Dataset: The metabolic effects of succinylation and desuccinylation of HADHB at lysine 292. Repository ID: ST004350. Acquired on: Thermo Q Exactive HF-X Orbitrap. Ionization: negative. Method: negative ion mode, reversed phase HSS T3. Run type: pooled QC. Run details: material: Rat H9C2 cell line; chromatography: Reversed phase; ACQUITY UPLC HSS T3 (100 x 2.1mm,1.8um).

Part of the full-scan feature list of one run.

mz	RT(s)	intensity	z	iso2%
211.1330	270	1.0e6	-	-
181.0861	270	9.9e5	-	-
146.0363	270	8.1e5	-	-
196.8941	270	5.3e5	-	-
180.9886	270	5.1e5	-	-
161.0603	270	4.7e5	-	-
301.0049	270	4.4e5	-	-
211.0964	271	1.3e6	-	-
159.0289	271	8.6e5	-	-
180.9780	271	5.7e5	-	-
127.0688	271	5.7e5	-	-
524.2069	272	1.6e6	-	-
158.9379	272	9.9e5	-	-
115.0026	272	6.7e5	-	-
251.0918	273	1.5e6	-	-
146.9821	273	1.2e6	-	-
434.1297	273	1.2e6	-	-
129.0374	273	1.1e6	-	-
108.0206	273	9.8e5	-	-
207.9594	274	3.2e6	-	-
322.9931	274	2.1e6	-	-
127.0389	274	1.1e6	-	-
158.0894	274	1.0e6	-	-
185.9777	274	8.3e5	-	-
277.0156	275	4.2e6	-	-
149.5206	275	1.9e6	-	-
279.0121	275	1.9e6	-	-
150.4835	275	1.8e6	-	-
142.0501	275	1.3e6	-	-
318.0186	275	1.2e6	-	-
225.0244	275	5.7e6	-	-
225.0072	275	3.5e6	-	-
308.9567	275	1.2e6	-	-
244.9845	275	1.1e6	-	-
192.9577	275	1.1e6	-	-
152.0075	276	2.0e6	-	-
118.9682	276	2.0e6	-	-
269.9596	276	1.3e6	-	-
111.0075	276	9.8e5	-	-
121.0379	276	6.2e5	-	-
299.0253	277	4.0e6	-	-
122.0237	277	8.8e5	-	-
554.2147	278	3.0e6	-	-
398.1271	278	1.1e6	-	-
229.2140	279	1.4e6	-	-
720.8687	279	1.1e6	-	-
223.0950	279	1.1e6	-	-
181.1224	279	9.8e5	-	-
208.9302	279	8.8e5	-	-
256.9943	279	8.3e5	-	-
179.0699	279	7.5e5	-	-
127.0137	279	6.2e5	-	-
111.0804	279	6.0e5	-	-
162.8924	279	5.6e5	-	-
226.0615	279	5.0e5	-	-
189.1126	280	3.7e6	-	-
155.0703	280	3.4e6	-	-
168.1022	280	2.7e6	-	-
316.1583	280	1.6e6	-	-
269.1397	280	1.4e6	-	-
208.9834	280	1.4e6	-	-
322.1657	280	1.2e6	-	-
153.0544	280	7.7e5	-	-
163.0392	280	7.7e5	-	-
299.0079	280	5.2e5	-	-
283.1185	280	4.6e5	-	-
108.0444	280	4.5e5	-	-
291.0608	281	9.6e5	-	-
102.0550	281	7.8e5	-	-
231.1231	281	5.8e5	-	-
209.0663	281	5.6e5	-	-
158.1257	281	4.7e5	-	-
177.0549	281	5.0e6	1	-
133.0648	281	9.1e5	-	-
319.0106	281	7.8e5	-	-
156.0657	281	6.1e5	-	-
219.1056	282	2.9e6	-	-
229.0613	282	1.1e6	-	-
261.9612	282	7.0e5	-	-
133.0134	282	6.7e5	-	-
384.1456	282	5.9e5	-	-
259.1183	282	5.9e5	-	-
101.0194	282	5.9e5	-	-
181.0859	282	5.8e5	-	-
130.0580	282	5.4e5	-	-
253.1058	283	5.4e6	1	-
415.0929	283	2.9e6	1	-
431.0687	283	2.8e6	-	-
151.0386	283	2.4e6	-	-
391.0515	283	2.0e6	-	-
369.0666	283	1.8e6	-	-
139.1115	283	1.4e6	-	-
117.0335	283	1.2e6	-	-
83.0242	283	1.2e6	-	-
453.0470	283	1.1e6	-	-
393.0469	283	7.7e5	-	-
93.0335	283	6.5e5	-	-
127.1117	283	5.5e5	-	-
260.9754	283	5.4e5	-	-
193.0844	283	5.3e5	-	-
207.0785	283	5.1e5	-	-
168.0297	284	2.9e6	-	-
271.1547	284	9.7e5	-	-
169.0496	284	9.5e5	-	-
98.0237	284	8.1e5	-	-
371.0637	284	7.8e5	-	-
211.1333	284	3.0e6	1	-
211.0429	284	4.8e5	-	-
277.1076	285	2.1e6	-	-
281.1395	285	1.5e6	-	-
229.1433	285	1.2e6	-	-
119.0380	285	8.3e5	-	-
289.0092	285	8.3e5	-	-
301.2013	285	5.9e5	-	-
339.1438	285	5.5e5	-	-
340.1222	286	2.3e6	1	-
460.2111	286	8.1e5	-	-
254.1477	286	5.1e5	-	-
188.9506	286	4.6e5	-	-
180.0296	287	1.9e6	-	-
305.0226	287	5.6e5	-	-
187.1335	287	4.4e6	-	-
99.0440	287	8.8e5	-	-
435.2009	287	7.5e5	-	-
524.9291	287	7.5e5	-	-
198.0399	287	6.3e5	-	-
153.0911	287	5.8e5	-	-
299.0260	288	3.2e6	-	-
279.1240	288	1.9e6	-	-
163.0756	288	1.2e6	-	-
345.1534	288	6.3e5	-	-
248.0797	288	5.5e5	-	-
301.0236	288	5.2e5	-	-
272.1857	288	5.0e5	-	-
174.8861	288	4.9e5	-	-
492.1237	289	2.1e6	1	-
223.0828	289	8.6e5	-	-
260.1048	289	7.2e5	-	-
285.0335	290	3.0e6	-	-
147.0289	290	7.3e5	-	-
300.1811	290	7.2e5	-	-
144.0291	290	5.1e5	-	-
241.0377	290	3.2e6	-	-
142.0193	290	2.1e6	-	-
259.1123	290	1.0e6	-	-
342.1476	290	9.0e5	-	-
259.1551	290	8.1e5	-	-
150.9880	290	7.4e5	-	-
207.0676	290	6.4e5	-	-
127.0503	290	5.5e5	-	-
818.5950	290	5.5e5	-	-
287.1394	291	2.8e6	-	-
193.0986	291	2.3e6	-	-
282.9659	291	1.0e6	-	-
236.0952	291	8.9e5	-	-
614.2212	291	6.3e5	-	-
132.0293	291	6.3e5	-	-
259.0096	291	6.1e5	-	-
299.1856	291	5.9e5	-	-
401.0914	291	5.4e5	-	-
140.0343	291	4.9e5	-	-
194.9877	291	4.7e5	-	-
253.1438	292	2.7e6	-	-
207.1409	292	1.4e6	-	-
299.0959	292	1.1e6	-	-
302.1068	292	1.1e6	-	-
184.1042	292	9.7e5	-	-
193.0893	292	8.0e5	-	-
98.9728	292	6.6e5	-	-
98.9549	292	5.8e5	-	-
362.0476	292	5.4e5	-	-
155.1066	292	5.1e5	-	-
229.0494	292	5.1e5	-	-
124.1321	293	5.3e6	-	-
156.9900	293	2.3e6	-	-
155.0009	293	2.1e6	-	-
154.0913	293	1.5e6	-	-
186.1660	293	1.5e6	-	-
284.1335	293	9.3e5	-	-
146.9650	293	7.3e5	-	-
127.1534	293	6.6e5	-	-
269.1756	293	5.9e5	-	-
281.0590	293	4.8e5	-	-
160.8413	293	1.2e6	-	-
110.0235	293	6.4e5	-	-
247.0972	293	6.3e5	-	-
302.5329	293	6.1e5	-	-
136.8616	293	5.5e5	-	-
166.0133	294	2.1e6	-	-
90.0267	294	1.9e6	-	-
278.1431	294	1.7e6	-	-
106.9796	294	1.0e6	-	-
529.9420	294	6.5e5	-	-
180.9888	294	6.1e5	-	-
246.1700	295	3.0e6	-	-
213.1124	295	2.9e6	-	-
230.1218	295	1.4e6	-	-
294.4800	295	1.2e6	-	-
361.0425	295	1.1e6	-	-
351.1118	295	1.0e6	-	-
